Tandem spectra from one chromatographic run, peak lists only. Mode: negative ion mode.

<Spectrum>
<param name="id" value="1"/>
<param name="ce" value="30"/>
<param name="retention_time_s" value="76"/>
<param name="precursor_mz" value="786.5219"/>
<ms2>
  <p mz="726.562" intensity="2"/>
  <p mz="750.512" intensity="4"/>
  <p mz="750.551" intensity="17"/>
  <p mz="750.615" intensity="5"/>
  <p mz="786.525" intensity="100"/>
</ms2>
</Spectrum>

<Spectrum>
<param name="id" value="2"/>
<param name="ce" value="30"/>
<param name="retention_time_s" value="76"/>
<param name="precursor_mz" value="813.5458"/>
<ms2>
  <p mz="61.989" intensity="100"/>
  <p mz="739.526" intensity="27"/>
  <p mz="752.554" intensity="18"/>
  <p mz="753.554" intensity="5"/>
</ms2>
</Spectrum>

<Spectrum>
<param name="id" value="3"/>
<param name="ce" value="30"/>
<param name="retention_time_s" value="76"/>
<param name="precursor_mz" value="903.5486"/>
<ms2>
  <p mz="299.044" intensity="1"/>
  <p mz="507.220" intensity="4"/>
  <p mz="547.223" intensity="9"/>
  <p mz="577.253" intensity="1"/>
  <p mz="700.513" intensity="1"/>
  <p mz="726.513" intensity="1"/>
  <p mz="763.472" intensity="5"/>
  <p mz="785.444" intensity="7"/>
  <p mz="785.470" intensity="2"/>
  <p mz="903.562" intensity="100"/>
</ms2>
</Spectrum>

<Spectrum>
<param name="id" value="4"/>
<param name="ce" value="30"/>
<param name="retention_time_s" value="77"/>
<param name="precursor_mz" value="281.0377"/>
<ms2>
  <p mz="59.014" intensity="28"/>
  <p mz="61.987" intensity="46"/>
  <p mz="79.956" intensity="23"/>
  <p mz="96.962" intensity="19"/>
  <p mz="124.038" intensity="22"/>
  <p mz="149.008" intensity="100"/>
  <p mz="175.014" intensity="43"/>
  <p mz="178.048" intensity="39"/>
  <p mz="196.063" intensity="69"/>
  <p mz="233.046" intensity="40"/>
</ms2>
</Spectrum>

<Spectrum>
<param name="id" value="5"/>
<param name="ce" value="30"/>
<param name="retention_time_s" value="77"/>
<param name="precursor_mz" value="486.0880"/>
<ms2>
  <p mz="45.034" intensity="26"/>
  <p mz="61.987" intensity="61"/>
  <p mz="119.976" intensity="43"/>
  <p mz="156.068" intensity="32"/>
  <p mz="196.062" intensity="100"/>
  <p mz="334.072" intensity="24"/>
</ms2>
</Spectrum>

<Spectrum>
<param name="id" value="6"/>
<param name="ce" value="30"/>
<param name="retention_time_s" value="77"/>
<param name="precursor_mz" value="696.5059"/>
<ms2>
  <p mz="669.497" intensity="91"/>
  <p mz="696.504" intensity="100"/>
</ms2>
</Spectrum>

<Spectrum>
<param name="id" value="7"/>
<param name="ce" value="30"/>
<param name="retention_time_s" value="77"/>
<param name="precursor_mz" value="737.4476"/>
<ms2>
  <p mz="548.294" intensity="2"/>
  <p mz="696.502" intensity="1"/>
  <p mz="737.451" intensity="100"/>
</ms2>
</Spectrum>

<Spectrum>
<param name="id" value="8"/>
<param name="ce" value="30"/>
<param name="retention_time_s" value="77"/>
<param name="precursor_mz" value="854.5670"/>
<ms2>
  <p mz="117.019" intensity="16"/>
  <p mz="736.530" intensity="35"/>
  <p mz="737.406" intensity="6"/>
  <p mz="737.445" intensity="11"/>
  <p mz="737.473" intensity="5"/>
  <p mz="780.596" intensity="100"/>
</ms2>
</Spectrum>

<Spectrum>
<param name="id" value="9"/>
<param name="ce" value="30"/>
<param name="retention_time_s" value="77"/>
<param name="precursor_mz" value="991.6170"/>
<ms2>
  <p mz="196.060" intensity="19"/>
  <p mz="240.050" intensity="72"/>
  <p mz="275.202" intensity="28"/>
  <p mz="379.123" intensity="23"/>
  <p mz="397.132" intensity="30"/>
  <p mz="655.306" intensity="15"/>
  <p mz="655.328" intensity="18"/>
  <p mz="655.349" intensity="34"/>
  <p mz="673.329" intensity="30"/>
  <p mz="931.549" intensity="100"/>
</ms2>
</Spectrum>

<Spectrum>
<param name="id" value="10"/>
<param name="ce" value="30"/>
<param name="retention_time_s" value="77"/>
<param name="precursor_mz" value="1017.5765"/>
<ms2>
  <p mz="275.203" intensity="18"/>
  <p mz="301.217" intensity="23"/>
  <p mz="379.125" intensity="18"/>
  <p mz="397.134" intensity="18"/>
  <p mz="655.335" intensity="28"/>
  <p mz="673.347" intensity="25"/>
  <p mz="681.350" intensity="34"/>
  <p mz="699.352" intensity="24"/>
  <p mz="699.377" intensity="6"/>
  <p mz="957.559" intensity="100"/>
</ms2>
</Spectrum>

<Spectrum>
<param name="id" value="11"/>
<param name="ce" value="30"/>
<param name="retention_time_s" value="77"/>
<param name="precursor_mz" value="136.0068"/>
<ms2>
  <p mz="79.958" intensity="100"/>
  <p mz="80.968" intensity="33"/>
  <p mz="109.944" intensity="26"/>
</ms2>
</Spectrum>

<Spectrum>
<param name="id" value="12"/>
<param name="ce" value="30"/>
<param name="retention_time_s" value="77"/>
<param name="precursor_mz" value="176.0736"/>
<ms2>
  <p mz="71.988" intensity="65"/>
  <p mz="116.938" intensity="100"/>
</ms2>
</Spectrum>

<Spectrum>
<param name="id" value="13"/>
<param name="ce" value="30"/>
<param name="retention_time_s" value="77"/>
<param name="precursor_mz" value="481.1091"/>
<ms2>
  <p mz="61.988" intensity="28"/>
  <p mz="143.034" intensity="13"/>
  <p mz="167.046" intensity="10"/>
  <p mz="196.060" intensity="100"/>
  <p mz="240.051" intensity="78"/>
  <p mz="245.044" intensity="17"/>
  <p mz="281.038" intensity="22"/>
  <p mz="292.091" intensity="18"/>
  <p mz="292.115" intensity="14"/>
  <p mz="292.126" intensity="18"/>
</ms2>
</Spectrum>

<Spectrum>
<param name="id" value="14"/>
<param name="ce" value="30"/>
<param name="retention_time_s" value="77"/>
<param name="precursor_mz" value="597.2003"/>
<ms2>
  <p mz="156.068" intensity="17"/>
  <p mz="253.095" intensity="4"/>
  <p mz="295.227" intensity="24"/>
  <p mz="301.217" intensity="100"/>
  <p mz="408.122" intensity="11"/>
  <p mz="408.256" intensity="6"/>
</ms2>
</Spectrum>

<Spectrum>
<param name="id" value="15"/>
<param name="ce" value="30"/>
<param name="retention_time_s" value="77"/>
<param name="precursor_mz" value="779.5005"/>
<ms2>
  <p mz="61.993" intensity="1"/>
  <p mz="240.051" intensity="1"/>
  <p mz="331.278" intensity="5"/>
  <p mz="590.280" intensity="1"/>
  <p mz="608.194" intensity="6"/>
  <p mz="752.202" intensity="1"/>
  <p mz="777.008" intensity="4"/>
  <p mz="779.502" intensity="100"/>
</ms2>
</Spectrum>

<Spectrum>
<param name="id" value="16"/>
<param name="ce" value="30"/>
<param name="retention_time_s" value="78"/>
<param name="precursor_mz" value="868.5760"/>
<ms2>
  <p mz="89.024" intensity="8"/>
  <p mz="117.019" intensity="36"/>
  <p mz="750.555" intensity="100"/>
  <p mz="794.577" intensity="4"/>
  <p mz="868.578" intensity="40"/>
</ms2>
</Spectrum>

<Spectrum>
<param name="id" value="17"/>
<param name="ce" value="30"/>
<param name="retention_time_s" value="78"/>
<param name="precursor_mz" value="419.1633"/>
<ms2>
  <p mz="156.066" intensity="17"/>
  <p mz="158.118" intensity="6"/>
  <p mz="186.112" intensity="6"/>
  <p mz="230.065" intensity="4"/>
  <p mz="230.104" intensity="100"/>
</ms2>
</Spectrum>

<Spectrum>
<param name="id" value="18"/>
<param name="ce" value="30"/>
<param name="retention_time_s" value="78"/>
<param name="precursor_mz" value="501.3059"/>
<ms2>
  <p mz="138.055" intensity="3"/>
  <p mz="383.216" intensity="4"/>
  <p mz="419.262" intensity="31"/>
  <p mz="474.296" intensity="100"/>
  <p mz="501.302" intensity="3"/>
</ms2>
</Spectrum>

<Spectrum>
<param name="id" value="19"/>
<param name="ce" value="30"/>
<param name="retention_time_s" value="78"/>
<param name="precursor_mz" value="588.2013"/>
<ms2>
  <p mz="148.008" intensity="4"/>
  <p mz="156.066" intensity="33"/>
  <p mz="199.060" intensity="3"/>
  <p mz="210.039" intensity="4"/>
  <p mz="222.076" intensity="6"/>
  <p mz="226.075" intensity="3"/>
  <p mz="399.140" intensity="100"/>
</ms2>
</Spectrum>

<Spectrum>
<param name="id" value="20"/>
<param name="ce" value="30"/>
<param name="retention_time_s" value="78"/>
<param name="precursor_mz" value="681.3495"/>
<ms2>
  <p mz="89.022" intensity="7"/>
  <p mz="89.033" intensity="7"/>
  <p mz="117.019" intensity="43"/>
  <p mz="301.218" intensity="100"/>
  <p mz="397.139" intensity="7"/>
</ms2>
</Spectrum>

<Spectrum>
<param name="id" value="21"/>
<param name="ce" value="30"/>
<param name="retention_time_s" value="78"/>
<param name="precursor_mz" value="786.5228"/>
<ms2>
  <p mz="726.536" intensity="1"/>
  <p mz="736.524" intensity="4"/>
  <p mz="750.524" intensity="10"/>
  <p mz="750.559" intensity="26"/>
  <p mz="786.527" intensity="100"/>
</ms2>
</Spectrum>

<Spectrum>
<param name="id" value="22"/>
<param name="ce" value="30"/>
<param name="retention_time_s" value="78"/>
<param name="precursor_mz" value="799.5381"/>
<ms2>
  <p mz="61.989" intensity="48"/>
  <p mz="772.537" intensity="59"/>
  <p mz="786.540" intensity="100"/>
  <p mz="799.537" intensity="93"/>
</ms2>
</Spectrum>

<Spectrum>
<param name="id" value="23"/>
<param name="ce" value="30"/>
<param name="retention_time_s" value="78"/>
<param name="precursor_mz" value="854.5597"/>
<ms2>
  <p mz="89.026" intensity="4"/>
  <p mz="117.018" intensity="32"/>
  <p mz="303.230" intensity="4"/>
  <p mz="736.537" intensity="70"/>
  <p mz="780.561" intensity="33"/>
  <p mz="780.595" intensity="100"/>
  <p mz="854.564" intensity="17"/>
</ms2>
</Spectrum>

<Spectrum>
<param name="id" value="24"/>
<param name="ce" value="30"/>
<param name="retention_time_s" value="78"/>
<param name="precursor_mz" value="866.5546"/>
<ms2>
  <p mz="89.021" intensity="11"/>
  <p mz="117.018" intensity="31"/>
  <p mz="748.509" intensity="41"/>
  <p mz="748.540" intensity="100"/>
  <p mz="792.527" intensity="33"/>
  <p mz="792.567" intensity="19"/>
  <p mz="866.547" intensity="66"/>
</ms2>
</Spectrum>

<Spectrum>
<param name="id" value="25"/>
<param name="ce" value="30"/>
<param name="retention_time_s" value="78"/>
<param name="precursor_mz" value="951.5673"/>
<ms2>
  <p mz="722.434" intensity="1"/>
  <p mz="765.453" intensity="1"/>
  <p mz="863.490" intensity="2"/>
  <p mz="919.540" intensity="7"/>
  <p mz="919.607" intensity="1"/>
  <p mz="951.576" intensity="100"/>
</ms2>
</Spectrum>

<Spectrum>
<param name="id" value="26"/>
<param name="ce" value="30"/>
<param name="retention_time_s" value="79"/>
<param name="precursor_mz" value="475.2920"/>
<ms2>
  <p mz="78.958" intensity="4"/>
  <p mz="152.999" intensity="3"/>
  <p mz="393.241" intensity="42"/>
  <p mz="448.282" intensity="100"/>
</ms2>
</Spectrum>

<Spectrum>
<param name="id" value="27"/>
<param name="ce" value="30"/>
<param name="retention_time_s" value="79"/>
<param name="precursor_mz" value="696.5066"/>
<ms2>
  <p mz="669.497" intensity="73"/>
  <p mz="696.505" intensity="100"/>
</ms2>
</Spectrum>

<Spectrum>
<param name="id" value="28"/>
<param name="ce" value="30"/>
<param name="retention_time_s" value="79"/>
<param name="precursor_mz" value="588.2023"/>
<ms2>
  <p mz="148.007" intensity="4"/>
  <p mz="156.065" intensity="34"/>
  <p mz="199.059" intensity="5"/>
  <p mz="222.077" intensity="6"/>
  <p mz="367.115" intensity="4"/>
  <p mz="399.140" intensity="100"/>
</ms2>
</Spectrum>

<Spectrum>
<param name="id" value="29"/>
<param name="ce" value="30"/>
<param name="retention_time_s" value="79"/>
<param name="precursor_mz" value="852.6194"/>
<ms2>
  <p mz="89.025" intensity="4"/>
  <p mz="117.020" intensity="5"/>
  <p mz="734.594" intensity="7"/>
  <p mz="750.575" intensity="12"/>
  <p mz="767.489" intensity="5"/>
  <p mz="778.577" intensity="100"/>
  <p mz="778.615" intensity="5"/>
  <p mz="852.622" intensity="6"/>
</ms2>
</Spectrum>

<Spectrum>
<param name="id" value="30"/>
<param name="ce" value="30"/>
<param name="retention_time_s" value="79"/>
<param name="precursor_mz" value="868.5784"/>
<ms2>
  <p mz="89.024" intensity="9"/>
  <p mz="117.019" intensity="46"/>
  <p mz="750.552" intensity="100"/>
  <p mz="794.579" intensity="4"/>
  <p mz="868.583" intensity="44"/>
</ms2>
</Spectrum>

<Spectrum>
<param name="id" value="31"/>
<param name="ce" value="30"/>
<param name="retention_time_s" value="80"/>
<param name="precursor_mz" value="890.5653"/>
<ms2>
  <p mz="486.294" intensity="31"/>
  <p mz="713.553" intensity="30"/>
  <p mz="750.547" intensity="24"/>
  <p mz="757.582" intensity="12"/>
  <p mz="772.529" intensity="81"/>
  <p mz="772.611" intensity="33"/>
  <p mz="774.563" intensity="12"/>
  <p mz="863.523" intensity="19"/>
  <p mz="863.569" intensity="25"/>
  <p mz="890.578" intensity="100"/>
</ms2>
</Spectrum>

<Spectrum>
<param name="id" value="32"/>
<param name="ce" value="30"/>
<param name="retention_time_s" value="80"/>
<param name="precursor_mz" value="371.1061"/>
<ms2>
  <p mz="59.015" intensity="13"/>
  <p mz="59.019" intensity="19"/>
  <p mz="109.071" intensity="35"/>
  <p mz="124.046" intensity="94"/>
  <p mz="142.011" intensity="10"/>
  <p mz="156.066" intensity="100"/>
  <p mz="211.072" intensity="37"/>
  <p mz="212.059" intensity="49"/>
  <p mz="223.032" intensity="25"/>
</ms2>
</Spectrum>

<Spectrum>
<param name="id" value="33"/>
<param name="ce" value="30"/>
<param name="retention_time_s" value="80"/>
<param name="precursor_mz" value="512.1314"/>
<ms2>
  <p mz="148.021" intensity="7"/>
  <p mz="156.062" intensity="13"/>
  <p mz="180.030" intensity="6"/>
  <p mz="253.094" intensity="44"/>
  <p mz="275.193" intensity="5"/>
  <p mz="275.206" intensity="32"/>
  <p mz="276.208" intensity="100"/>
  <p mz="305.076" intensity="5"/>
  <p mz="476.296" intensity="5"/>
  <p mz="476.314" intensity="17"/>
</ms2>
</Spectrum>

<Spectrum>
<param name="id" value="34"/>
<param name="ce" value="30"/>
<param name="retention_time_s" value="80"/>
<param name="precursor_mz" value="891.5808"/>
<ms2>
  <p mz="486.306" intensity="5"/>
  <p mz="487.300" intensity="9"/>
  <p mz="736.556" intensity="4"/>
  <p mz="773.541" intensity="11"/>
  <p mz="776.571" intensity="7"/>
  <p mz="831.550" intensity="6"/>
  <p mz="863.399" intensity="5"/>
  <p mz="864.525" intensity="5"/>
  <p mz="864.583" intensity="100"/>
  <p mz="891.584" intensity="25"/>
</ms2>
</Spectrum>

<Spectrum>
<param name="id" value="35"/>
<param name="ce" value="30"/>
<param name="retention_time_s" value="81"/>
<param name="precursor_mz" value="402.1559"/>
<ms2>
  <p mz="112.037" intensity="14"/>
  <p mz="134.045" intensity="100"/>
  <p mz="138.057" intensity="31"/>
  <p mz="143.038" intensity="8"/>
  <p mz="157.067" intensity="33"/>
</ms2>
</Spectrum>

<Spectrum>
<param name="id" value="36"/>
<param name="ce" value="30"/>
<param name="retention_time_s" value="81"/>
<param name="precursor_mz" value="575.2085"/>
<ms2>
  <p mz="61.988" intensity="16"/>
  <p mz="129.017" intensity="14"/>
  <p mz="131.014" intensity="19"/>
  <p mz="156.064" intensity="31"/>
  <p mz="157.073" intensity="38"/>
  <p mz="185.041" intensity="58"/>
  <p mz="227.076" intensity="12"/>
  <p mz="279.230" intensity="34"/>
  <p mz="368.121" intensity="59"/>
  <p mz="386.132" intensity="100"/>
</ms2>
</Spectrum>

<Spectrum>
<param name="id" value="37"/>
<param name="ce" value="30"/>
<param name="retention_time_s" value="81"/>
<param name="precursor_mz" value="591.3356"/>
<ms2>
  <p mz="156.061" intensity="5"/>
  <p mz="312.129" intensity="14"/>
  <p mz="393.231" intensity="28"/>
  <p mz="478.296" intensity="9"/>
  <p mz="514.286" intensity="18"/>
  <p mz="532.297" intensity="32"/>
  <p mz="559.299" intensity="31"/>
  <p mz="564.296" intensity="14"/>
  <p mz="564.310" intensity="10"/>
  <p mz="564.338" intensity="100"/>
</ms2>
</Spectrum>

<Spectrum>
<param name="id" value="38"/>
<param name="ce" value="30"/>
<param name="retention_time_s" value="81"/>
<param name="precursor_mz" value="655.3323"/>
<ms2>
  <p mz="45.037" intensity="6"/>
  <p mz="89.025" intensity="28"/>
  <p mz="117.021" intensity="78"/>
  <p mz="143.034" intensity="11"/>
  <p mz="206.043" intensity="13"/>
  <p mz="253.096" intensity="52"/>
  <p mz="275.206" intensity="100"/>
  <p mz="305.086" intensity="41"/>
  <p mz="337.111" intensity="43"/>
  <p mz="465.316" intensity="30"/>
</ms2>
</Spectrum>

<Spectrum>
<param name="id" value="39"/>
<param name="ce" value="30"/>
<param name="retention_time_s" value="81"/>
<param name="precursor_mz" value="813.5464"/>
<ms2>
  <p mz="61.989" intensity="100"/>
  <p mz="750.555" intensity="4"/>
  <p mz="752.556" intensity="9"/>
  <p mz="753.566" intensity="12"/>
  <p mz="753.602" intensity="5"/>
  <p mz="813.555" intensity="55"/>
</ms2>
</Spectrum>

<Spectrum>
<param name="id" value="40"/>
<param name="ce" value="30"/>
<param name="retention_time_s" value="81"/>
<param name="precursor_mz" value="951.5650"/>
<ms2>
  <p mz="863.443" intensity="1"/>
  <p mz="863.483" intensity="2"/>
  <p mz="919.550" intensity="12"/>
  <p mz="948.519" intensity="1"/>
  <p mz="951.578" intensity="100"/>
</ms2>
</Spectrum>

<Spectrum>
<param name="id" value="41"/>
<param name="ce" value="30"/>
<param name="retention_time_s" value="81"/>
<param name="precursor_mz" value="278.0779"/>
<ms2>
  <p mz="41.999" intensity="100"/>
  <p mz="66.001" intensity="7"/>
  <p mz="100.007" intensity="6"/>
  <p mz="109.040" intensity="33"/>
  <p mz="136.014" intensity="9"/>
  <p mz="137.036" intensity="22"/>
  <p mz="153.029" intensity="23"/>
  <p mz="161.993" intensity="5"/>
  <p mz="192.040" intensity="9"/>
  <p mz="208.027" intensity="5"/>
</ms2>
</Spectrum>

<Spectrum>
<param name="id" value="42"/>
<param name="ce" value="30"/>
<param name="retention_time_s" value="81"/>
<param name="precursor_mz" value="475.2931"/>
<ms2>
  <p mz="393.239" intensity="39"/>
  <p mz="448.284" intensity="100"/>
</ms2>
</Spectrum>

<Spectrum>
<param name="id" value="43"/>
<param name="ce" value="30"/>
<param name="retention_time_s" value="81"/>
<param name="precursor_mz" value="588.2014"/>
<ms2>
  <p mz="156.065" intensity="25"/>
  <p mz="199.060" intensity="3"/>
  <p mz="210.040" intensity="3"/>
  <p mz="222.077" intensity="5"/>
  <p mz="399.139" intensity="100"/>
</ms2>
</Spectrum>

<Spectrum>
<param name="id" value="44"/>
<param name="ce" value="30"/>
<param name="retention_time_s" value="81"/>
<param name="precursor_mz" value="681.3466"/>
<ms2>
  <p mz="89.020" intensity="7"/>
  <p mz="89.027" intensity="20"/>
  <p mz="117.020" intensity="86"/>
  <p mz="301.216" intensity="85"/>
  <p mz="327.241" intensity="42"/>
  <p mz="377.226" intensity="100"/>
  <p mz="394.122" intensity="37"/>
</ms2>
</Spectrum>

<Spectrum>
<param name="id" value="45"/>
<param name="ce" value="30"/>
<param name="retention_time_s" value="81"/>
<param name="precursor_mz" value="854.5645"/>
<ms2>
  <p mz="89.025" intensity="7"/>
  <p mz="117.019" intensity="46"/>
  <p mz="736.542" intensity="100"/>
  <p mz="736.605" intensity="4"/>
  <p mz="750.530" intensity="4"/>
  <p mz="750.559" intensity="5"/>
  <p mz="780.590" intensity="54"/>
  <p mz="854.555" intensity="27"/>
</ms2>
</Spectrum>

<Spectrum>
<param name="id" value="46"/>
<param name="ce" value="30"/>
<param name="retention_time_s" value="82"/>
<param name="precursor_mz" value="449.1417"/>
<ms2>
  <p mz="45.035" intensity="19"/>
  <p mz="89.029" intensity="41"/>
  <p mz="117.024" intensity="60"/>
  <p mz="134.010" intensity="22"/>
  <p mz="138.020" intensity="66"/>
  <p mz="156.063" intensity="39"/>
  <p mz="184.065" intensity="13"/>
  <p mz="186.035" intensity="8"/>
  <p mz="228.053" intensity="98"/>
  <p mz="260.091" intensity="100"/>
</ms2>
</Spectrum>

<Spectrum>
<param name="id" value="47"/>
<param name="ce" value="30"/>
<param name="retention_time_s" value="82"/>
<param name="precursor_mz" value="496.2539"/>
<ms2>
  <p mz="124.036" intensity="16"/>
  <p mz="129.056" intensity="14"/>
  <p mz="135.122" intensity="7"/>
  <p mz="142.055" intensity="12"/>
  <p mz="143.036" intensity="22"/>
  <p mz="156.064" intensity="19"/>
  <p mz="161.048" intensity="15"/>
  <p mz="271.174" intensity="13"/>
  <p mz="289.176" intensity="7"/>
  <p mz="307.193" intensity="100"/>
</ms2>
</Spectrum>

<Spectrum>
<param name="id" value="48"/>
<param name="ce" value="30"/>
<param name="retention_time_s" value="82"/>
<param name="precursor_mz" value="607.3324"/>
<ms2>
  <p mz="89.025" intensity="13"/>
  <p mz="117.019" intensity="29"/>
  <p mz="151.055" intensity="6"/>
  <p mz="240.049" intensity="24"/>
  <p mz="522.291" intensity="28"/>
  <p mz="531.173" intensity="100"/>
  <p mz="563.218" intensity="23"/>
  <p mz="580.361" intensity="23"/>
</ms2>
</Spectrum>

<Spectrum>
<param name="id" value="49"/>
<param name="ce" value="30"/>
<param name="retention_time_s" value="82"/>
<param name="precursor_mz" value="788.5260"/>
<ms2>
  <p mz="750.513" intensity="1"/>
  <p mz="750.545" intensity="20"/>
  <p mz="752.542" intensity="10"/>
  <p mz="752.594" intensity="3"/>
  <p mz="788.533" intensity="100"/>
</ms2>
</Spectrum>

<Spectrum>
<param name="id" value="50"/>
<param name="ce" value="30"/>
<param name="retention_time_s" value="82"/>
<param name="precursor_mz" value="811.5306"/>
<ms2>
  <p mz="571.496" intensity="7"/>
  <p mz="751.556" intensity="100"/>
</ms2>
</Spectrum>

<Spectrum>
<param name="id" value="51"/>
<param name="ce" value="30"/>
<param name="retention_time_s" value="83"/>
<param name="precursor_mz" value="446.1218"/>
<ms2>
  <p mz="61.989" intensity="5"/>
  <p mz="113.058" intensity="3"/>
  <p mz="132.012" intensity="100"/>
  <p mz="258.063" intensity="7"/>
</ms2>
</Spectrum>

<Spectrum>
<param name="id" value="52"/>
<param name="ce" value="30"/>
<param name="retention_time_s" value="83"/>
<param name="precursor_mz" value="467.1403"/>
<ms2>
  <p mz="109.040" intensity="4"/>
  <p mz="153.030" intensity="100"/>
</ms2>
</Spectrum>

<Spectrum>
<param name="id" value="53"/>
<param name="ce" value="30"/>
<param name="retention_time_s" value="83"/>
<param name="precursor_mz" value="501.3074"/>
<ms2>
  <p mz="112.041" intensity="3"/>
  <p mz="347.261" intensity="4"/>
  <p mz="419.256" intensity="31"/>
  <p mz="474.295" intensity="100"/>
  <p mz="474.334" intensity="3"/>
</ms2>
</Spectrum>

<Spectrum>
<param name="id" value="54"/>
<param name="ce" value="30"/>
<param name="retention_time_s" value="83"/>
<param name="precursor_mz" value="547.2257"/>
<ms2>
  <p mz="111.008" intensity="33"/>
  <p mz="228.053" intensity="20"/>
  <p mz="251.203" intensity="42"/>
  <p mz="253.089" intensity="35"/>
  <p mz="265.140" intensity="29"/>
  <p mz="279.128" intensity="30"/>
  <p mz="288.166" intensity="71"/>
  <p mz="332.148" intensity="100"/>
  <p mz="422.177" intensity="30"/>
  <p mz="474.204" intensity="32"/>
</ms2>
</Spectrum>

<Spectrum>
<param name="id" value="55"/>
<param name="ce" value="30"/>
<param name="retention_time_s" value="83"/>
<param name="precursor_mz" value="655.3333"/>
<ms2>
  <p mz="45.035" intensity="8"/>
  <p mz="89.026" intensity="28"/>
  <p mz="117.020" intensity="30"/>
  <p mz="152.995" intensity="5"/>
  <p mz="253.093" intensity="35"/>
  <p mz="275.203" intensity="100"/>
  <p mz="373.071" intensity="31"/>
  <p mz="466.316" intensity="9"/>
  <p mz="566.318" intensity="15"/>
  <p mz="566.349" intensity="50"/>
</ms2>
</Spectrum>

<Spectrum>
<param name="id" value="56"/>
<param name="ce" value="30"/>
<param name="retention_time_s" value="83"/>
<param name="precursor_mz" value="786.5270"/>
<ms2>
  <p mz="570.490" intensity="3"/>
  <p mz="736.538" intensity="4"/>
  <p mz="750.557" intensity="47"/>
  <p mz="786.529" intensity="100"/>
</ms2>
</Spectrum>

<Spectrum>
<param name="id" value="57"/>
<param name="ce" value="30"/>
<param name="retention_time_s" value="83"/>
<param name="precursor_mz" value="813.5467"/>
<ms2>
  <p mz="61.989" intensity="100"/>
  <p mz="750.539" intensity="5"/>
  <p mz="786.499" intensity="4"/>
  <p mz="786.534" intensity="13"/>
  <p mz="813.552" intensity="26"/>
</ms2>
</Spectrum>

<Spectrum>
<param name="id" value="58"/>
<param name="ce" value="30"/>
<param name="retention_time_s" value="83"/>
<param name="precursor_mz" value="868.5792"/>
<ms2>
  <p mz="89.024" intensity="11"/>
  <p mz="117.019" intensity="38"/>
  <p mz="750.556" intensity="100"/>
  <p mz="868.580" intensity="42"/>
</ms2>
</Spectrum>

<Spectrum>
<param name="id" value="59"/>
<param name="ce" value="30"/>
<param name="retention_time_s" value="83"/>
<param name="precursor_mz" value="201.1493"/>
<ms2>
  <p mz="43.019" intensity="28"/>
  <p mz="61.988" intensity="22"/>
  <p mz="141.046" intensity="100"/>
</ms2>
</Spectrum>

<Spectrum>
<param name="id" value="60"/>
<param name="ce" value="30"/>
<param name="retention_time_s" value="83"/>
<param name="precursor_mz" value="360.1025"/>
<ms2>
  <p mz="58.033" intensity="15"/>
  <p mz="61.988" intensity="6"/>
  <p mz="80.016" intensity="17"/>
  <p mz="89.022" intensity="18"/>
  <p mz="124.005" intensity="100"/>
  <p mz="143.037" intensity="5"/>
  <p mz="169.049" intensity="5"/>
</ms2>
</Spectrum>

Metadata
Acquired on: ABI Sciex 6600 TripleTOF
Preparation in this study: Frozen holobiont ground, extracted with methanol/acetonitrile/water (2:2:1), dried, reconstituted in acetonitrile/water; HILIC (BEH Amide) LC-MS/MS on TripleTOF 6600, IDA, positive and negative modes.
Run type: pooled QC
Method: HILIC, negative mode
Run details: sample source: holobiont; material: Holobiont; chromatography: HILIC; ACQUITY UPLC BEH Amide (100 x 2.1mm,1.7um)
Title: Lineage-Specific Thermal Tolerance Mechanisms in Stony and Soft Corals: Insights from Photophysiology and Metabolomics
